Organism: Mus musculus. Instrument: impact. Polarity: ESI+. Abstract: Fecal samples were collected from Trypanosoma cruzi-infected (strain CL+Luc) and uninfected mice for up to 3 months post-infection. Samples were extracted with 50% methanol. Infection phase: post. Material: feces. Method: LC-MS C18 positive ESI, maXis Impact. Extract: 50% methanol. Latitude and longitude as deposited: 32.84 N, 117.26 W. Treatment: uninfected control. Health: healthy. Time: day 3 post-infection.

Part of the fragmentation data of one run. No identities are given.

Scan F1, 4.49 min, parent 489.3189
86.1020	0.27
116.0752	0.28
120.0854	0.51
121.0886	0.05
229.1585	0.18
230.1620	0.03
233.1678	1.00
234.1714	0.19
261.1633	0.52
262.1664	0.10

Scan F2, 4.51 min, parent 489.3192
86.1017	0.37
116.0754	0.31
120.0854	0.60
121.0883	0.05
229.1578	0.17
233.1686	1.00
234.1716	0.22
261.1631	0.43
262.1656	0.07
419.2257	0.03

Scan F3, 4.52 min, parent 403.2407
331.2116	1.00
332.2157	0.17

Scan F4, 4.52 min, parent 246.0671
107.0887	0.04
115.0585	0.06
130.0747	0.04
167.0779	0.08
172.0799	0.06
182.0647	0.22
194.0646	0.08
195.0714	0.04
212.0755	0.08
228.0509	1.00
229.0574	0.11
230.0459	0.06

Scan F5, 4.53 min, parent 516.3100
126.0264	1.00
131.0753	0.29
145.1060	0.11
159.1219	0.16
161.1370	0.17
173.1369	0.13
175.1165	0.11
185.1366	0.10
189.1305	0.13
199.1514	0.15
208.0681	0.30
213.1671	0.15
319.2461	0.15
335.2385	0.13
337.2552	0.35
338.2592	0.12
353.2516	0.20
355.2645	0.21
449.2742	0.31
462.2675	0.31
463.2715	0.12
480.2777	0.18

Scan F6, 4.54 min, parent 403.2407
331.2118	1.00
332.2152	0.17

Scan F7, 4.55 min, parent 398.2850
81.0754	0.05
85.0710	0.05
103.0805	0.15
107.0919	0.04
109.1070	0.04
117.0958	0.03
119.0906	0.08
120.0834	0.04
121.1062	0.03
131.0744	0.57
132.0802	0.10
163.0819	0.03
173.1385	0.04
175.0778	0.03
189.0959	0.03
331.1411	0.03
331.2126	1.00
361.2873	0.04
364.2857	0.05
379.2517	0.04
395.2434	0.06
396.2454	0.09

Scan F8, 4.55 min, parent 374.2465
81.0754	0.40
93.0746	0.23
95.0911	1.00
107.0898	0.36
109.1053	0.46
119.0902	0.21
121.1047	0.36
123.1216	0.28
131.0893	0.18
133.1062	0.34
135.1217	0.48
137.1362	0.23
145.1054	0.24
147.1207	0.37
149.1357	0.24
159.1206	0.22
161.1366	0.22
243.2140	0.19
261.2248	0.44
279.2340	0.46
295.2129	0.26
313.2234	0.44

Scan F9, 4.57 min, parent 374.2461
81.0754	0.64
93.0751	0.27
95.0904	1.00
105.0746	0.22
107.0909	0.35
109.1060	0.72
119.0896	0.30
121.1057	0.56
123.1210	0.36
131.0906	0.17
133.1054	0.39
135.1209	0.41
145.1045	0.23
147.1206	0.35
149.1360	0.31
159.1214	0.21
161.1361	0.37
173.1363	0.17
261.2242	0.41
279.2350	0.44
295.2118	0.35
313.2226	0.34

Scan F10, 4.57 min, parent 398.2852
95.0915	0.03
103.0810	0.09
117.0965	0.04
121.1060	0.04
130.0720	0.03
131.0748	0.39
132.0785	0.09
145.1070	0.03
147.1189	0.03
201.0948	0.04
331.2124	1.00
337.0836	0.03
346.0912	0.04
361.2917	0.03
379.2471	0.03
379.2985	0.04
395.2440	0.03
396.2457	0.06
396.2779	0.06

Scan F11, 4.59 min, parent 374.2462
79.0611	0.14
81.0756	0.48
91.0596	0.14
93.0739	0.22
95.0907	1.00
107.0904	0.32
109.1055	0.49
119.0890	0.23
121.1056	0.33
123.1202	0.23
133.1059	0.33
135.1223	0.33
145.1058	0.28
147.1214	0.30
149.1373	0.27
159.1212	0.31
161.1354	0.24
173.1352	0.13
261.2253	0.17
279.2356	0.29
295.2134	0.18
313.2213	0.28

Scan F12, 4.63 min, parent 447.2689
107.0894	0.06
110.0757	0.05
121.1045	0.04
124.0796	0.05
135.1212	0.04
137.0643	0.04
137.0988	0.04
140.1110	0.05
147.1196	0.04
156.0822	0.07
157.1054	0.04
159.1216	0.06
173.1369	0.04
253.1973	0.10
271.2074	0.05
287.2041	0.04
351.1866	0.05
369.1976	0.04
375.2376	1.00
376.2409	0.24
395.2939	0.06
445.2574	0.08

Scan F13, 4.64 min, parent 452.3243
105.0733	0.16
109.1060	0.17
110.0762	1.00
119.0898	0.17
121.1062	0.20
137.0634	0.18
145.1040	0.24
156.0809	1.00
157.0833	0.16
157.1063	0.16
159.1209	0.32
173.1354	0.16
253.1964	0.31
255.2126	0.18
271.2065	0.18
351.1882	0.16
395.2950	0.16
406.3089	0.70
407.3123	0.21
415.3188	0.15
449.2641	0.19
450.2986	0.29

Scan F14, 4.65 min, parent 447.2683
110.0766	0.04
124.0798	0.06
133.1067	0.03
136.0678	0.04
140.1106	0.04
145.1059	0.04
156.0822	0.04
199.1519	0.04
253.1965	0.06
271.2108	0.03
351.1874	0.05
375.2378	1.00
376.2387	0.21
445.2570	0.07

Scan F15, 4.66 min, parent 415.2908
80.0561	0.15
102.0970	0.17
105.0742	0.17
107.0904	0.15
108.0850	0.82
120.0680	0.15
121.1055	0.14
122.1018	0.21
133.1060	0.12
150.0962	1.00
151.0798	0.39
195.1025	0.12
218.1959	0.22
232.2095	0.28
236.2041	0.96
237.2062	0.12
260.2054	0.23
278.2134	0.44
345.1907	0.45
379.2638	0.21
379.2947	0.17
397.2732	0.21

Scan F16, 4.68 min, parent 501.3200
86.1018	0.12
98.1011	0.33
116.0747	0.22
126.0263	0.10
132.0845	0.15
134.1005	0.19
208.0674	0.06
217.1740	0.46
218.1767	0.12
227.1461	0.07
229.1581	0.13
245.1684	1.00
246.1708	0.21
273.1622	0.39
274.1665	0.10
317.0697	0.06
337.2585	0.07
338.2583	0.07
462.2702	0.10
463.2662	0.09
498.3171	0.10
499.3201	0.07

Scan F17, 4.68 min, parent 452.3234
95.0913	0.12
107.0898	0.11
109.1056	0.11
110.0759	1.00
112.0923	0.13
121.1059	0.15
142.9416	0.12
145.1047	0.13
147.1219	0.15
148.0079	0.16
156.0807	0.81
159.1215	0.15
173.1356	0.13
187.1557	0.12
213.1676	0.11
253.1996	0.15
271.2086	0.17
283.2066	0.20
397.3111	0.20
406.3084	0.75
407.3133	0.21
415.3199	0.23

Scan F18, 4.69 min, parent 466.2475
86.1012	0.19
112.0812	0.13
124.1148	0.17
133.1049	0.24
135.1221	0.15
145.1049	0.20
147.1208	0.16
152.0615	0.17
157.1012	0.13
159.1215	0.24
160.0827	0.14
181.1354	0.44
209.1348	0.20
225.1640	0.69
226.1673	0.13
253.1575	0.21
273.1642	0.16
302.0785	0.13
320.0869	0.69
345.1483	1.00
463.2901	0.14
464.2763	0.26

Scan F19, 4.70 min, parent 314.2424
83.0904	0.04
85.0334	1.00
86.0366	0.07
93.0738	0.05
95.0908	0.05
107.0916	0.05
109.1061	0.13
111.1214	0.06
133.1069	0.04
135.1198	0.08
144.1056	0.18
145.1069	0.03
153.1313	0.22
255.1615	0.14

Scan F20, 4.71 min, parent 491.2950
149.1000	0.04
159.1187	0.03
173.1369	0.04
351.1870	0.07
367.1325	0.05
368.1385	0.03
369.1445	0.03
369.1987	0.06
419.2632	1.00
420.2659	0.22
421.2699	0.04
489.3131	0.07

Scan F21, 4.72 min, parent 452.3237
95.0645	0.12
95.0917	0.11
107.0891	0.11
110.0760	0.89
145.1055	0.14
147.1211	0.10
148.0091	0.16
149.1359	0.11
156.0810	1.00
159.1217	0.17
161.1362	0.12
173.1363	0.17
177.0573	0.19
199.1512	0.11
213.1656	0.15
253.1993	0.14
255.2094	0.11
271.2111	0.12
397.3110	0.18
406.3077	0.87
407.3121	0.21
450.2942	0.12

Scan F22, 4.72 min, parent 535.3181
85.0343	0.12
121.1057	0.09
126.0263	0.40
135.1206	0.06
137.1005	0.08
144.1062	0.16
147.1202	0.08
148.0079	0.19
162.1167	0.06
213.1665	0.08
231.1783	0.10
249.1877	0.37
250.1916	0.08
337.2562	0.10
351.2185	0.07
374.2002	0.09
409.3087	0.18
410.2925	1.00
411.2956	0.30
462.2693	0.19
484.2525	0.09
520.2669	0.06

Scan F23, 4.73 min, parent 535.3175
85.0339	0.15
121.1060	0.10
126.0265	0.45
135.1214	0.06
137.0999	0.07
144.1061	0.19
147.1209	0.10
148.0081	0.17
162.1163	0.07
213.1668	0.08
231.1772	0.10
249.1881	0.41
250.1910	0.06
337.2548	0.07
351.2191	0.07
374.2004	0.07
409.3078	0.16
410.2932	1.00
411.2970	0.26
462.2694	0.16
463.2830	0.06
484.2500	0.08

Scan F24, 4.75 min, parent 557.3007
116.0751	0.05
137.0645	0.11
144.1061	0.06
148.0081	0.75
192.1061	0.22
267.1743	0.06
288.1949	0.11
305.1901	0.10
373.1997	0.19
374.2044	0.06
396.1830	0.11
428.2109	0.11
432.2740	0.07
498.2180	0.25
499.2190	0.06
500.2159	0.05
516.1963	0.06
518.2298	0.06
536.2338	0.13
537.2391	0.08
554.2474	1.00
555.2518	0.48

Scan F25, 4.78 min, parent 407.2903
107.0903	0.30
133.1051	0.25
145.1051	0.41
147.1202	0.27
157.1051	0.23
159.1212	0.34
197.1362	0.35
199.1519	0.46
211.1512	0.22
213.1679	0.77
214.1705	0.20
227.1461	0.39
231.1754	0.25
245.1570	0.37
259.1700	0.18
307.2451	0.26
325.2552	0.67
335.2404	0.34
343.2647	0.23
353.2481	1.00
354.2545	0.22
371.2601	0.71

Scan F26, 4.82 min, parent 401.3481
72.0863	0.32
95.0903	0.39
98.0641	0.18
121.1046	0.19
135.1220	0.15
145.1051	0.14
147.1225	0.16
161.1371	0.13
226.1829	0.20
228.0509	0.14
242.1780	0.26
259.2079	0.14
267.2349	0.31
331.2156	0.18
348.2917	0.69
365.3187	0.36
366.3023	1.00
367.3052	0.40
383.3303	0.93
384.3165	0.49
385.3214	0.14
399.2703	0.15

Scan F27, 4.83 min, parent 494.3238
136.0807	0.18
145.1061	0.18
161.0648	0.16
165.0591	0.15
174.0957	0.14
245.1564	0.29
258.1878	0.23
267.1770	0.13
287.1680	0.33
295.1712	0.13
312.1990	1.00
313.1859	0.44
330.2088	0.58
331.0846	0.53
331.2119	0.20
337.2544	0.16
367.1345	0.14
376.2133	0.25
394.2779	0.14
395.2620	0.18
412.2902	0.18
491.2844	0.18

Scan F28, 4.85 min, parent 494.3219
105.0753	0.15
133.0687	0.22
159.1207	0.24
165.0600	0.21
174.0958	0.17
245.1564	0.21
258.1868	0.26
287.1717	0.31
312.1969	1.00
313.1854	0.54
330.2099	0.73
331.0851	0.45
331.2130	0.18
367.1324	0.47
368.1366	0.21
376.2144	0.27
397.2726	0.36
412.2853	0.14
419.2692	0.16
462.2689	0.18
491.2870	0.18
491.3325	0.15

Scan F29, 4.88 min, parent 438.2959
85.0335	0.51
86.0378	0.03
123.0485	1.00
124.0521	0.08
131.0746	0.11
137.0630	0.08
144.1057	0.14
145.1066	0.03
147.1223	0.03
149.0638	0.07
163.0795	0.14
177.0946	0.06
249.1885	0.23
250.1907	0.07
253.2001	0.04
277.1832	1.00
278.1865	0.19
295.1956	0.04
301.1825	0.04
379.2131	0.21
380.2173	0.06
381.3163	0.04

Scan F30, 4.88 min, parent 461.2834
389.2533	1.00
390.2573	0.24

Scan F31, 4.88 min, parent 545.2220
159.1177	0.08
355.2641	0.24
356.2693	0.08
393.2805	0.13
395.4828	0.08
397.3092	0.09
409.1819	0.08
411.2234	0.16
411.2946	0.36
412.2908	0.09
427.1944	0.08
429.2324	0.19
429.3013	1.00
430.3032	0.37
447.2425	0.17
465.2528	0.09
465.3475	0.09
491.1779	0.07
527.2009	0.28
528.2048	0.15
542.3074	0.08
543.3215	0.13

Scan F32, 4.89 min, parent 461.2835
389.2527	1.00
390.2561	0.23
391.2582	0.03

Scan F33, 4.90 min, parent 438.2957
85.0337	0.55
123.0478	1.00
131.0749	0.48
133.1061	0.13
144.1046	0.16
145.1050	0.14
147.1205	0.12
159.1216	0.19
163.0785	0.17
213.1674	0.15
227.1842	0.11
249.1876	0.26
253.1983	0.29
254.2028	0.13
255.2122	0.16
277.1833	0.94
278.1852	0.25
281.2285	0.23
379.2136	0.21
381.3175	0.42
382.3209	0.23
399.3295	0.18

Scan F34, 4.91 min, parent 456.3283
103.0801	0.07
110.0753	0.03
131.0744	0.39
389.2527	1.00
454.3250	0.07

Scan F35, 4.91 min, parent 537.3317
85.0345	0.26
95.0910	0.09
126.0263	0.49
144.1071	0.17
145.1055	0.10
147.1217	0.09
211.1502	0.08
253.1978	0.08
279.1741	0.11
287.2242	0.30
325.2409	0.09
358.2118	0.17
376.2157	0.15
382.3205	0.19
400.3312	0.22
411.3279	0.13
412.3080	1.00
413.3138	0.31
447.2440	0.22
465.2536	0.15
483.2655	0.15
535.3123	0.28

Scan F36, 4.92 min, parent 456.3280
103.0798	0.08
131.0744	0.37
132.0774	0.03
351.1888	0.04
369.1965	0.04
389.2531	1.00
454.3311	0.04

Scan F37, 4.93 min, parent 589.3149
299.1417	0.08
301.1570	0.04
333.1858	0.05
343.1677	0.04
346.1941	0.09
348.2094	0.19
349.2111	0.05
392.1989	0.11
393.2018	0.03
405.2065	0.06
406.2138	0.15
407.2177	0.05
421.2378	0.18
422.2408	0.07
447.2161	0.07
462.2030	0.04
463.2092	0.03
464.2198	1.00
465.1479	0.03
465.2260	0.94
466.2324	0.44
467.2359	0.09

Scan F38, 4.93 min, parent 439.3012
85.0334	0.28
103.0799	0.21
119.0913	0.10
123.0481	0.77
131.0745	0.81
137.0639	1.00
138.0675	0.11
144.0478	0.09
149.0619	0.09
151.0795	0.18
163.0773	0.10
177.0567	0.11
249.1860	0.21
250.1456	0.10
277.1821	0.50
278.1861	0.12
308.0699	0.43
351.0878	0.34
379.2150	0.17
382.3188	0.16
437.2119	0.10
437.2537	0.10

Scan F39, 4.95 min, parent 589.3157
299.1417	0.16
301.1569	0.04
333.1855	0.07
343.1672	0.04
346.1938	0.11
348.2097	0.22
349.2130	0.05
392.1993	0.13
393.2018	0.03
405.2068	0.07
406.2137	0.19
407.2169	0.06
421.2379	0.22
422.2406	0.07
447.2181	0.07
464.2192	1.00
465.2258	0.90
466.2336	0.71
467.2375	0.15

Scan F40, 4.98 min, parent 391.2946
105.0743	0.32
107.0904	0.36
119.0898	0.37
121.1048	0.21
133.1057	0.51
135.1210	0.17
145.1054	0.34
147.1209	0.68
159.1206	0.40
161.1370	0.54
175.1520	0.21
185.1366	0.24
199.1530	0.20
207.1414	0.41
211.1516	0.19
213.1665	0.32
231.1766	0.18
247.1724	0.29
261.1888	0.41
355.2650	1.00
356.2691	0.27
373.2751	0.31

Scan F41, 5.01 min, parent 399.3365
81.0744	0.15
105.0740	0.18
107.0905	0.23
109.1047	0.16
119.0901	0.19
131.0890	0.18
133.1054	0.14
145.1059	0.32
147.1209	0.22
149.1369	0.18
157.1043	0.29
159.1213	0.28
161.1386	0.15
171.1216	0.14
173.1362	0.22
187.1524	0.13
201.1672	0.15
213.1655	0.27
227.1826	0.18
253.1952	0.18
381.3178	1.00
382.3210	0.31

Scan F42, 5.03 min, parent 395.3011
81.0758	0.23
135.0850	0.24
147.0847	0.54
151.0793	0.48
157.1064	0.22
161.1003	0.31
163.0793	0.51
165.0945	0.21
171.1213	0.25
175.0782	0.48
175.1154	0.40
185.0999	0.24
203.1097	0.27
227.1821	0.31
245.1930	0.68
255.1769	0.32
273.1876	0.43
330.2460	1.00
359.2717	0.82
360.2581	0.51
377.2826	0.90
378.2827	0.23

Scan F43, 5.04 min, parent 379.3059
93.0740	0.20
95.0899	0.25
109.1068	0.28
113.0647	0.18
123.1215	0.18
133.1058	0.26
147.0850	0.21
147.1209	0.26
149.1365	0.19
151.1518	0.18
161.1377	0.18
194.1225	0.19
203.1851	0.24
227.1813	0.23
245.1918	0.29
255.1754	0.21
263.2032	0.30
344.2605	0.72
345.2652	0.21
361.2881	0.60
362.2729	1.00
363.2762	0.22

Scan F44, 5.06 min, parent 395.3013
70.0709	0.30
81.0753	0.24
88.0810	0.23
135.0841	0.31
147.0849	0.71
151.0797	0.40
157.1049	0.24
161.1002	0.43
163.0792	0.53
171.1219	0.27
175.0795	0.47
175.1161	0.42
185.0999	0.28
203.1102	0.28
227.1829	0.34
245.1932	0.64
255.1772	0.36
273.1883	0.56
330.2451	1.00
359.2722	0.83
360.2579	0.44
377.2824	0.95

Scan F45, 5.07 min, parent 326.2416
79.0609	0.11
86.1015	0.47
91.0597	0.07
93.0753	0.17
95.0914	0.05
99.0491	0.09
105.0749	0.06
107.0896	0.13
109.0687	0.05
117.0747	0.08
119.0910	0.05
131.0902	0.12
132.1063	0.21
133.1059	0.37
135.1223	0.20
149.1359	0.19
151.1171	0.12
159.1195	0.13
177.1317	0.11
253.0921	0.06
309.2143	0.08
324.2354	1.00

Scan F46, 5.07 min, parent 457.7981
85.0336	0.12
109.1061	0.16
121.1053	0.16
131.0735	0.28
135.1229	0.12
145.1055	0.23
147.1207	0.14
159.1212	0.14
161.1368	0.20
199.1518	0.18
213.1666	0.15
337.2611	0.13
355.2664	0.49
356.2682	0.18
387.2359	0.18
389.2539	1.00
390.2536	0.14
409.1857	0.21
427.1944	0.16
431.2667	0.46
445.2092	0.20
447.2405	0.17

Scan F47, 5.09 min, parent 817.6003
159.1210	0.05
337.2554	0.10
355.2660	1.00
356.2694	0.27
357.2727	0.03
373.2766	0.63
374.2799	0.18
391.2872	0.03

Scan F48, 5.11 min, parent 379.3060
81.0755	0.13
129.0744	0.15
135.0848	0.14
147.0845	0.46
151.0796	0.28
157.1055	0.13
161.1005	0.22
163.0795	0.38
175.0796	0.34
175.1158	0.26
185.1005	0.17
189.0948	0.13
203.1104	0.19
227.1830	0.17
245.1934	0.37
255.1781	0.22
273.1883	0.39
290.2143	0.15
344.2617	1.00
345.2640	0.20
361.2878	0.98
362.2903	0.18

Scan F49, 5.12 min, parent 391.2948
95.0904	0.13
105.0747	0.11
107.0901	0.15
119.0900	0.15
121.1056	0.13
133.1054	0.24
135.1213	0.24
145.1054	0.21
147.1208	0.34
149.1367	0.14
159.1210	0.58
161.1369	0.35
173.1360	0.19
177.1315	0.14
185.1366	0.12
193.1265	0.11
195.1411	0.16
199.1512	0.19
213.1669	0.18
337.2560	0.24
355.2662	1.00
356.2704	0.25

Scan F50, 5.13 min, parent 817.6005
159.1210	0.05
337.2552	0.12
338.2589	0.03
355.2659	1.00
356.2690	0.28
357.2725	0.03
373.2765	0.67
374.2797	0.19
391.2877	0.04

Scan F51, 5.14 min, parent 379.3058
81.0755	0.19
129.0744	0.16
135.0844	0.18
147.0847	0.51
151.0795	0.31
157.1053	0.16
161.0999	0.25
163.0795	0.40
175.0792	0.35
175.1159	0.26
185.0999	0.21
189.0951	0.15
203.1101	0.19
227.1829	0.19
245.1933	0.42
255.1772	0.22
273.1884	0.42
290.2144	0.15
344.2614	1.00
345.2640	0.21
361.2878	0.97
362.2894	0.20

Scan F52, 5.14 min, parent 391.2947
107.0900	0.14
109.1057	0.14
119.0897	0.12
121.1062	0.13
133.1057	0.22
135.1213	0.28
145.1058	0.17
147.1205	0.33
149.1368	0.18
159.1209	0.67
161.1365	0.37
173.1362	0.24
175.1510	0.14
177.1313	0.14
185.1362	0.15
195.1421	0.13
199.1517	0.20
213.1669	0.17
254.2062	0.13
337.2557	0.26
355.2658	1.00
356.2690	0.26

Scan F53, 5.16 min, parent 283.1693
81.0751	0.10
95.0904	0.13
105.0737	0.16
107.0902	0.11
133.1067	0.12
145.1050	0.13
159.1216	0.22
161.1366	0.09
187.1102	0.19
191.1118	0.11
196.1118	0.13
197.1109	0.11
200.1183	0.16
203.0625	0.09
203.1047	0.08
206.1176	0.33
215.1238	0.56
224.1285	1.00
233.1340	0.24
251.0981	0.08
269.1089	0.12
271.1274	0.11

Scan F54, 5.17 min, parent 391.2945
105.0753	0.16
107.0894	0.17
109.1057	0.19
119.0898	0.22
121.1058	0.20
133.1055	0.31
135.1212	0.40
145.1053	0.36
147.1211	0.42
149.1364	0.19
157.1055	0.16
159.1209	0.68
161.1366	0.38
173.1360	0.30
175.1517	0.17
185.1362	0.24
199.1522	0.21
213.1678	0.24
337.2550	0.28
353.2499	0.19
355.2651	1.00
356.2697	0.31

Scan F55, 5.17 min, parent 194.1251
79.0608	0.04
92.0542	0.27
93.0584	0.04
106.0695	0.05
107.0898	0.04
115.0574	0.05
117.0737	0.06
118.0700	0.06
119.0764	0.04
132.0861	0.05
134.1010	0.25
135.0489	0.04
152.1107	1.00
153.1142	0.05
180.1063	0.04

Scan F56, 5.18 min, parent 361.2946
72.0857	0.09
81.0758	0.09
95.0913	0.08
105.0737	0.08
119.0916	0.08
123.1208	0.13
143.0888	0.09
147.0838	0.12
151.0784	0.10
161.1015	0.13
163.0793	0.09
175.1162	0.08
185.0985	0.08
245.1924	0.09
273.1868	0.10
306.2834	0.12
324.2918	1.00
325.2947	0.12
341.3193	0.40
342.3210	0.07
344.2602	0.18
361.2897	0.17

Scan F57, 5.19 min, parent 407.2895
119.0898	0.13
145.1051	0.23
147.1211	0.19
157.1061	0.19
159.1204	0.25
171.1202	0.13
197.1354	0.23
199.1523	0.31
209.1340	0.14
211.1506	0.16
213.1678	0.63
227.1470	0.24
231.1784	0.23
243.1405	0.19
245.1550	0.17
259.1729	0.13
307.2443	0.37
325.2546	0.38
335.2383	0.28
353.2495	1.00
354.2534	0.27
371.2605	0.56

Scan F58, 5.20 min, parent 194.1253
79.0574	0.06
91.0593	0.04
92.0548	0.41
93.0601	0.07
93.0737	0.06
105.0674	0.03
106.0699	0.06
107.0533	0.09
107.0919	0.05
110.0640	0.04
115.0605	0.03
117.0762	0.08
118.0698	0.03
119.0772	0.07
132.0845	0.06
134.1018	0.21
135.0465	0.14
152.1109	1.00
153.1156	0.06
180.1043	0.05

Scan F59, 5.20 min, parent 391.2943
95.0907	0.18
105.0745	0.21
107.0893	0.22
119.0898	0.24
121.1052	0.17
133.1049	0.30
135.1197	0.23
145.1063	0.25
147.1210	0.44
157.1045	0.20
159.1205	0.65
161.1365	0.33
173.1367	0.21
177.1319	0.18
199.1521	0.21
213.1668	0.26
335.2383	0.22
337.2547	0.23
353.2502	0.44
355.2657	1.00
356.2686	0.23
371.2604	0.22

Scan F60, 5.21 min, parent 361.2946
72.0863	0.15
81.0747	0.06
83.0920	0.05
95.0906	0.05
109.1027	0.05
119.0896	0.04
123.1214	0.04
147.0854	0.09
147.1237	0.04
151.0785	0.07
157.1059	0.04
161.0987	0.06
175.1158	0.05
273.1891	0.07
306.2840	0.06
324.2926	1.00
325.2943	0.23
326.2964	0.04
341.3185	0.53
342.3178	0.11
344.2763	0.04
359.2057	0.04

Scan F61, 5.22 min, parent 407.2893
133.1058	0.21
145.1042	0.29
147.1209	0.21
157.1059	0.27
159.1217	0.19
161.1358	0.17
185.1365	0.16
197.1349	0.22
199.1513	0.31
209.1389	0.22
213.1673	0.77
227.1465	0.28
231.1786	0.16
243.1427	0.23
245.1588	0.24
307.2457	0.21
325.2534	0.32
326.2578	0.15
335.2404	0.34
353.2495	1.00
354.2526	0.30
371.2612	0.50

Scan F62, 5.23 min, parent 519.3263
447.2947	1.00
448.2988	0.26
449.2983	0.03

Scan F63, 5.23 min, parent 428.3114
85.0342	0.67
95.0911	0.16
105.0749	0.22
107.0893	0.23
119.0894	0.14
121.1051	0.30
131.0902	0.14
133.1053	0.25
135.1200	0.17
137.1009	0.18
144.1065	0.27
145.1063	0.23
147.1199	0.24
159.1200	0.32
213.1655	0.24
231.1787	0.17
249.1886	0.57
250.1918	0.15
337.2549	0.17
355.2643	1.00
356.2688	0.16
373.2745	0.26
